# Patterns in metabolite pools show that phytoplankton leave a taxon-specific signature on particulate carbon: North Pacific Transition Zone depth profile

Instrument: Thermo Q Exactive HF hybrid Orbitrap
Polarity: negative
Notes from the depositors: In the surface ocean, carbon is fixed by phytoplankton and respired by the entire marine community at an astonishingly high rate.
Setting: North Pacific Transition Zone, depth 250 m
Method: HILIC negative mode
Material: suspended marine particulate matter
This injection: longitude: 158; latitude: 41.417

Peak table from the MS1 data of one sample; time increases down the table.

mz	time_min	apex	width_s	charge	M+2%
434.492	10.97	1.4e5	16	-	-
516.659	10.97	1.3e5	10	-	-
438.486	10.97	1.2e5	19	-	-
641.665	10.97	1.1e5	8	-	-
783.674	10.97	9.9e4	10	1	74
553.992	10.97	9.3e4	6	-	-
445.988	10.97	9.1e4	6	-	-
496.329	10.97	8.4e4	6	-	-
641.000	10.97	8.2e4	7	-	-
677.667	10.97	8.0e4	6	-	-
439.484	10.97	7.9e4	16	1	-
481.324	10.97	7.6e4	8	-	-
128.998	10.97	6.7e4	5	-	-
657.336	10.97	6.7e4	9	-	-
661.996	10.97	6.3e4	6	-	-
514.662	10.97	6.1e4	7	-	-
703.503	10.97	5.0e4	13	-	-
587.330	10.97	4.7e4	11	-	-
328.983	10.97	4.5e4	9	-	-
196.973	10.97	4.5e4	19	-	-
483.321	10.97	3.7e4	6	-	-
549.998	10.97	3.7e4	10	-	-
143.969	10.97	3.6e4	15	-	-
447.985	10.97	3.6e4	6	-	-
502.321	10.97	3.5e4	8	-	-
769.333	10.97	3.3e4	5	-	-
532.995	10.97	3.2e4	7	-	-
278.477	10.97	2.5e4	11	-	-
569.660	10.97	2.3e4	6	-	-
91.966	10.98	3.7e5	18	-	-
517.991	10.98	3.1e5	19	1	34
694.669	10.98	2.7e5	9	1	77
382.487	10.98	2.7e5	16	-	-
491.489	10.98	2.2e5	16	-	-
435.490	10.98	1.9e5	14	-	-
692.672	10.98	1.5e5	9	-	-
514.995	10.98	1.3e5	18	3	-
513.997	10.98	1.3e5	22	-	-
677.001	10.98	1.1e5	12	-	-
480.658	10.98	1.1e5	6	-	-
426.324	10.98	1.0e5	6	-	-
326.488	10.98	9.4e4	18	-	-
642.997	10.98	7.6e4	10	-	-
640.334	10.98	7.2e4	8	-	-
304.978	10.98	7.1e4	13	-	-
692.006	10.98	6.7e4	9	-	-
606.330	10.98	6.6e4	9	-	-
767.337	10.98	6.4e4	13	-	-
730.671	10.98	6.3e4	6	-	-
386.481	10.98	6.0e4	7	1	-
676.336	10.98	5.8e4	11	-	-
589.327	10.98	5.7e4	6	-	-
408.656	10.98	5.6e4	8	-	-
555.323	10.98	4.3e4	9	-	-
804.669	10.98	4.3e4	8	-	-
622.667	10.98	4.0e4	6	-	-
329.982	10.98	3.7e4	13	-	-
839.670	10.98	3.4e4	13	-	-
840.335	10.98	3.1e4	6	3	-
70.956	10.98	3.0e4	13	-	-
489.991	10.98	3.0e4	13	-	-
694.335	10.98	2.9e4	10	-	-
409.987	11.00	4.2e5	19	-	-
199.970	11.00	3.8e5	25	-	-
463.989	11.00	2.8e5	19	-	-
436.489	11.00	2.4e5	19	-	-
488.494	11.00	2.0e5	19	-	-
837.342	11.00	1.9e5	12	-	-
625.994	11.00	1.3e5	16	-	-
487.495	11.00	1.0e5	17	-	-
765.340	11.00	8.9e4	8	-	-
541.497	11.00	8.7e4	12	-	-
834.014	11.00	7.1e4	13	-	-
834.680	11.00	6.6e4	7	-	-
675.004	11.00	5.5e4	16	-	-
804.004	11.00	5.2e4	11	-	-
462.326	11.00	4.8e4	10	-	-
749.668	11.00	4.3e4	6	-	-
837.675	11.00	4.3e4	8	-	-
534.994	11.00	4.2e4	8	-	-
330.981	11.00	4.1e4	14	-	-
841.335	11.00	4.0e4	15	-	-
748.339	11.00	3.4e4	9	-	-
644.328	11.00	3.2e4	12	-	-
747.672	11.00	3.1e4	8	-	-
494.485	11.00	3.0e4	17	-	-
596.996	11.00	3.0e4	9	-	-
656.005	11.00	2.6e4	6	-	-
840.505	11.00	2.2e4	5	-	-
590.658	11.00	2.2e4	6	-	-
659.667	11.00	2.2e4	6	-	-
379.492	11.00	2.1e4	6	-	-
407.990	11.01	2.8e5	23	-	-
623.998	11.01	2.0e5	21	-	-
384.484	11.01	1.6e5	19	-	-
783.008	11.01	1.3e5	12	-	-
621.002	11.01	9.5e4	4	-	-
276.480	11.01	8.0e4	12	-	-
787.001	11.01	7.9e4	12	-	-
766.670	11.01	7.9e4	12	-	-
803.338	11.01	6.4e4	13	-	-
786.003	11.01	5.4e4	12	3	-
277.479	11.01	5.4e4	14	-	-
782.009	11.01	5.4e4	12	3	-
731.336	11.01	4.7e4	8	-	-
819.008	11.01	4.6e4	12	-	-
572.991	11.01	4.6e4	19	-	-
620.003	11.01	4.1e4	19	-	-
233.950	11.01	4.0e4	31	-	-
141.972	11.01	3.6e4	19	-	-
679.996	11.01	3.6e4	22	1	-
88.969	11.01	1.9e4	7	-	-
702.504	11.03	6.4e4	12	-	-
229.956	11.03	4.5e4	24	-	-
236.896	11.03	2.2e4	8	-	-
150.860	11.03	1.9e4	9	-	-
80.974	11.04	2.4e5	5	-	-
126.903	11.06	4.2e5	5	-	-
94.924	11.06	3.7e5	6	-	-
96.921	11.06	8.2e4	5	-	-
155.911	11.07	2.3e5	4	-	-
188.880	11.07	2.3e5	3	-	-
157.908	11.07	2.2e5	3	-	-
168.916	11.07	2.2e5	5	-	-
170.913	11.07	2.1e5	5	-	-
248.054	11.07	2.0e5	6	-	-
162.842	11.07	1.8e5	5	-	-
164.839	11.07	1.7e5	4	-	-
138.920	11.07	1.1e5	15	-	-
166.835	11.07	8.6e4	3	-	-
134.894	11.09	4.0e5	26	-	-
61.017	11.09	3.1e5	9	-	-
138.859	11.09	1.8e5	6	-	-
100.970	11.09	1.7e5	41	-	-
120.954	11.09	1.6e5	17	-	-
116.906	11.09	1.6e5	11	-	-
97.215	11.09	8.4e4	15	-	-
131.036	11.09	5.8e4	6	-	-
157.051	11.09	5.4e4	5	-	-
108.937	11.11	2.5e5	14	-	-
136.891	11.11	1.4e5	40	-	-
152.947	11.11	1.4e5	34	-	-
170.833	11.11	1.3e5	22	-	-
208.941	11.11	1.1e5	30	-	-
168.836	11.11	8.3e4	17	-	-
162.893	11.11	7.7e4	5	-	-
257.940	11.11	5.8e4	9	-	-
98.948	11.11	5.3e4	6	-	-
140.919	11.12	3.7e5	85	-	-
91.058	11.12	1.3e5	6	-	-
60.967	11.12	1.1e5	6	-	-
110.934	11.12	8.1e4	7	-	-
82.953	11.12	6.7e4	6	-	-
60.982	11.14	3.3e5	6	-	-
180.813	11.14	2.1e5	29	-	-
61.026	11.14	1.4e5	9	-	-
96.918	11.14	9.2e4	7	-	-
249.971	11.14	8.8e4	6	-	-
122.951	11.14	8.6e4	12	-	-
97.018	11.14	6.7e4	7	-	-
195.811	11.15	4.0e5	4	-	-
199.805	11.15	2.5e5	7	-	-
210.938	11.15	1.0e5	13	-	-
151.951	11.15	7.7e4	9	-	-
172.830	11.15	5.1e4	6	-	-
227.556	11.17	8.6e4	18	-	-
96.724	11.17	7.7e4	17	-	-
117.040	11.17	7.5e4	9	-	-
155.059	11.18	2.8e5	9	-	-
135.894	11.18	8.2e4	8	-	-
130.040	11.18	7.1e4	9	-	-
112.985	11.20	3.5e5	56	-	-
150.950	11.20	2.5e5	31	-	-
60.974	11.20	9.0e4	8	-	-
302.035	11.21	6.2e4	11	-	-
86.024	11.21	5.6e4	5	-	-
249.977	11.23	2.6e5	86	-	-
115.003	11.23	2.5e5	6	-	-
61.036	11.23	1.3e5	12	-	-
191.975	11.23	9.3e4	30	-	-
256.947	11.23	6.0e4	6	-	-
142.916	11.24	3.7e5	18	-	-
124.006	11.24	3.3e5	18	-	-
140.965	11.24	5.5e4	8	-	-
61.027	11.26	2.0e5	16	-	-
82.040	11.26	7.2e4	14	-	-
178.815	11.27	4.5e5	36	-	-
150.067	11.27	1.3e5	13	-	-
151.039	11.27	7.5e4	9	-	-
211.786	11.29	1.3e5	32	-	-
172.977	11.32	7.9e4	5	-	-
128.032	11.33	3.7e5	19	-	-
61.003	11.33	3.7e5	7	-	-
60.957	11.33	2.0e5	17	-	-
176.817	11.37	2.7e5	31	-	-
249.971	11.37	1.1e5	30	-	-
196.065	11.37	1.1e5	42	-	-
98.024	11.37	8.1e4	22	-	-
61.009	11.38	1.6e5	33	-	-
227.560	11.38	1.5e5	20	-	-
88.003	11.38	1.0e5	20	-	-
138.019	11.40	1.2e5	21	-	-
60.978	11.40	1.2e5	7	-	-
61.010	11.40	1.2e5	13	-	-
101.035	11.40	9.8e4	21	-	-
158.008	11.40	7.6e4	7	-	-
126.935	11.40	7.2e4	30	-	-
206.953	11.40	6.8e4	14	-	-
61.005	11.41	9.8e4	10	-	-
96.986	11.41	6.2e4	26	-	-
61.027	11.43	2.4e5	10	-	-
213.784	11.43	1.8e5	37	-	-
61.998	11.43	1.2e5	6	-	-
171.831	11.44	4.5e5	43	-	-
60.870	11.44	3.7e5	4	-	-
100.960	11.44	6.8e4	7	-	-
215.782	11.46	1.4e5	17	-	-
96.959	11.47	2.4e5	6	-	-
173.828	11.47	1.5e5	41	-	-
157.051	11.50	1.8e5	6	-	-
91.029	11.52	3.6e5	6	-	-
131.036	11.52	3.4e5	5	-	-
121.051	11.52	2.6e5	7	-	-
134.035	11.52	2.4e5	7	-	-
148.051	11.52	2.2e5	9	-	-
163.062	11.52	2.2e5	6	-	-
92.024	11.52	2.2e5	9	-	-
61.027	11.52	2.2e5	6	-	-
171.067	11.52	2.2e5	6	-	-
136.051	11.52	2.1e5	14	-	-
118.040	11.52	2.1e5	4	-	-
130.040	11.52	1.9e5	5	-	-
120.056	11.52	1.7e5	6	-	-
81.045	11.52	1.6e5	16	-	-
107.024	11.52	1.5e5	11	-	-
123.055	11.52	1.4e5	7	-	-
82.029	11.52	1.3e5	16	-	-
74.961	11.52	1.1e5	37	-	-
110.035	11.52	1.0e5	16	-	-
186.078	11.52	1.0e5	6	-	-
350.868	11.53	1.4e5	22	-	-
172.976	11.53	1.0e5	6	-	-
167.057	11.55	1.2e5	43	-	-
168.050	11.55	1.1e5	16	-	-
117.018	11.56	1.1e5	35	-	-
227.561	11.58	1.6e5	10	-	-
60.957	11.59	2.4e5	14	-	-
117.040	11.59	1.1e5	16	-	-
352.147	11.61	3.1e5	11	-	-
61.017	11.61	3.0e5	6	-	-
118.903	11.61	1.4e5	33	-	-
138.019	11.61	1.0e5	10	-	-
399.156	11.61	1.0e5	7	-	-
72.992	11.63	1.1e5	10	-	-
116.934	11.64	3.9e5	52	-	-
435.074	11.64	1.5e5	9	-	-
433.076	11.64	1.5e5	6	-	-
138.859	11.64	8.9e4	7	-	-
388.124	11.66	2.0e5	9	-	-
375.119	11.66	1.4e5	11	-	-
94.924	11.67	8.4e4	16	-	-
158.008	11.69	8.4e4	8	-	-
131.035	11.70	9.9e4	6	-	-
143.071	11.70	7.0e4	10	-	-
61.036	11.73	2.2e5	27	-	-
85.028	11.73	1.1e5	15	-	-
157.015	11.75	1.2e5	18	-	-
114.919	11.75	8.1e4	12	-	-
302.034	11.76	7.9e4	6	-	-
76.990	11.78	3.5e5	44	-	-
184.007	11.78	1.1e5	33	-	-
256.237	11.78	9.0e4	8	-	-
237.125	11.78	8.1e4	5	-	-
100.985	11.81	1.5e5	48	-	-
72.992	11.81	8.2e4	8	-	-
129.019	11.81	7.9e4	10	-	-
92.024	11.82	2.0e5	6	-	-
227.556	11.82	1.9e5	53	-	-
61.009	11.82	1.6e5	18	-	-
82.040	11.82	1.3e5	7	-	-
61.009	11.82	1.3e5	5	-	-
61.027	11.84	2.2e5	45	-	-
60.976	11.84	1.3e5	6	-	-
64.000	11.87	1.3e5	7	-	-
206.953	11.87	9.4e4	9	-	-
61.036	11.88	1.7e5	23	-	-
225.796	11.88	1.5e5	123	-	-
76.969	11.90	6.7e4	8	-	-
191.975	11.92	1.3e5	49	-	-
248.055	11.92	1.1e5	6	-	-
268.072	11.92	9.6e4	56	-	-
226.054	11.93	9.5e4	10	-	-
60.974	11.96	1.6e5	50	-	-
140.965	11.96	1.2e5	85	-	-
80.974	11.96	8.6e4	5	-	-
165.019	11.99	4.0e5	20	-	-
131.036	12.02	1.3e5	6	-	-
117.018	12.02	9.6e4	8	-	-
136.891	12.02	9.3e4	5	-	-
123.055	12.04	1.4e5	37	-	-
110.035	12.05	1.7e5	6	-	-
134.035	12.05	1.7e5	27	-	-
107.043	12.05	1.5e5	10	-	-
133.051	12.05	1.4e5	13	-	-
168.050	12.05	1.1e5	5	-	-
146.045	12.07	2.1e5	7	-	-
256.947	12.07	9.5e4	18	-	-
302.033	12.07	5.9e4	8	-	-
114.920	12.08	9.2e4	14	-	-
61.005	12.10	1.7e5	17	-	-
172.976	12.10	8.7e4	21	-	-
102.055	12.10	8.3e4	4	-	-
174.889	12.11	4.5e5	8	-	-
61.027	12.11	2.7e5	14	-	-
147.067	12.11	1.0e5	10	-	-
91.029	12.13	2.9e5	7	-	-
60.957	12.13	2.1e5	9	-	-
121.051	12.13	1.5e5	13	-	-
130.040	12.13	1.4e5	7	-	-
60.967	12.14	2.6e5	6	-	-
60.948	12.16	2.7e5	7	-	-
143.071	12.16	6.6e4	6	-	-
61.004	12.19	1.5e5	7	-	-
170.996	12.19	1.3e5	85	-	-
213.073	12.19	8.1e4	17	-	-
112.998	12.22	1.2e5	54	-	-
107.024	12.24	1.3e5	14	-	-
81.045	12.24	1.3e5	7	-	-
256.947	12.24	9.0e4	6	-	-
60.870	12.25	4.2e5	17	-	-
121.029	12.25	4.0e5	25	-	-
71.013	12.27	1.8e5	15	-	-
157.015	12.27	1.2e5	20	-	-
145.051	12.28	4.0e5	7	-	-
131.036	12.28	2.3e5	10	-	-
86.024	12.28	1.8e5	15	-	-
163.062	12.28	1.5e5	13	-	-
121.051	12.28	1.4e5	20	-	-
124.051	12.28	1.3e5	39	-	-
138.019	12.28	1.2e5	39	-	-
206.952	12.30	1.1e5	12	-	-
391.022	12.30	8.0e4	6	-	-
82.029	12.31	1.8e5	12	-	-
227.560	12.31	1.6e5	14	-	-
105.045	12.31	1.3e5	18	-	-
139.032	12.31	1.2e5	7	-	-
132.056	12.33	4.6e5	8	-	-
136.051	12.33	1.4e5	8	-	-
82.040	12.33	1.3e5	13	-	-
226.054	12.33	1.2e5	8	-	-
120.056	12.34	1.8e5	20	-	-
171.067	12.34	1.6e5	19	-	-
150.067	12.34	1.4e5	12	-	-
186.078	12.34	1.2e5	11	-	-
133.051	12.34	1.2e5	6	-	-
61.036	12.36	1.8e5	8	-	-
116.928	12.37	3.0e5	67	-	-
118.040	12.37	1.6e5	28	-	-
60.974	12.37	1.5e5	21	-	-
120.954	12.37	7.3e4	6	-	-
148.051	12.39	2.1e5	21	-	-
122.035	12.39	1.3e5	12	-	-
248.054	12.39	1.2e5	17	-	-
94.956	12.41	3.4e5	77	-	-
60.974	12.41	1.6e5	4	-	-
81.045	12.41	1.3e5	9	-	-
107.043	12.41	9.6e4	11	-	-
302.036	12.41	7.7e4	18	-	-
216.830	12.42	1.0e5	9	-	-
61.009	12.44	1.7e5	37	-	-
199.170	12.44	7.7e4	7	-	-
158.008	12.47	1.2e5	8	-	-
128.035	12.47	7.7e4	5	-	-
138.859	12.47	7.0e4	5	-	-
391.124	12.50	3.5e5	9	-	-
352.147	12.50	2.9e5	11	-	-
375.119	12.50	1.6e5	9	-	-
435.074	12.50	1.1e5	6	-	-
61.004	12.53	1.7e5	13	-	-
82.029	12.53	1.2e5	7	-	-
60.974	12.54	1.6e5	16	-	-
268.072	12.56	1.0e5	13	-	-
283.265	12.57	2.2e5	128	-	-
147.029	12.57	1.8e5	45	-	-
89.023	12.57	1.7e5	81	-	-
350.868	12.57	1.6e5	12	-	-
120.954	12.59	1.4e5	8	-	-
98.024	12.59	1.1e5	57	-	-
88.003	12.59	9.9e4	34	-	-
112.998	12.59	8.8e4	19	-	-
61.027	12.60	2.9e5	28	-	-
132.056	12.63	3.9e5	8	-	-
255.233	12.63	3.1e5	106	-	-
105.045	12.63	1.3e5	6	-	-
134.035	12.63	1.2e5	15	-	-
60.957	12.65	2.4e5	5	-	-
120.056	12.65	1.6e5	7	-	-
61.018	12.66	1.7e5	7	-	-
237.125	12.66	9.1e4	10	-	-
121.051	12.68	9.9e4	7	-	-
